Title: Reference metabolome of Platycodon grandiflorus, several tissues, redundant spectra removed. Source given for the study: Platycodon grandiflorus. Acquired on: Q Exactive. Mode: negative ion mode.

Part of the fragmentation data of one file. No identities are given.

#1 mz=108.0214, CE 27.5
Ion m/z	I(rel)
108.0219	1.00
81.0345	0.09
80.0506	0.13
67.0301	0.06
66.0350	0.07
65.0395	0.04

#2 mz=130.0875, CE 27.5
Ion m/z	I(rel)
130.0876	1.00
76.5143	0.01
70.6104	0.02
58.2808	0.01
51.4275	0.01
50.6485	0.01

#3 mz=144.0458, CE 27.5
Ion m/z	I(rel)
144.0457	1.00
126.0355	0.01
116.0507	0.03
99.9262	0.03
99.0093	0.01
87.0087	0.01
61.9885	0.01
53.9311	0.01

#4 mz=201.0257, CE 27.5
Ion m/z	I(rel)
201.0256	0.11
157.0359	0.07
59.0138	1.00

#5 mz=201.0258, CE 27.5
Ion m/z	I(rel)
201.0256	0.10
157.0357	0.06
59.0139	1.00

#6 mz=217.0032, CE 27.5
Ion m/z	I(rel)
217.0033	0.20
174.9927	0.28
59.0139	1.00

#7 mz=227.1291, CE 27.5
Ion m/z	I(rel)
227.1291	0.19
59.0139	1.00

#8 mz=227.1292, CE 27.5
Ion m/z	I(rel)
227.1291	0.18
59.0139	1.00

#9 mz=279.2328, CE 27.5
Ion m/z	I(rel)
279.2334	1.00
134.8950	0.01
116.0366	0.01
61.9882	0.01
59.0140	0.01

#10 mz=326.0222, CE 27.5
Ion m/z	I(rel)
185.0116	0.08
184.0104	1.00
140.0208	0.04

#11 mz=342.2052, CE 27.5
Ion m/z	I(rel)
342.2051	1.00
195.8944	0.10
162.0605	0.09
112.1272	0.08
108.9146	0.09
101.0245	0.10
89.0247	0.12
71.0136	0.11
59.0138	0.19

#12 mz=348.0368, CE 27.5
Ion m/z	I(rel)
285.0397	0.94
204.6067	0.23
195.5861	0.26
167.5936	0.28
109.6607	0.24
99.2664	0.25
98.2172	0.50
71.0138	0.50
59.0138	1.00
57.1966	0.23
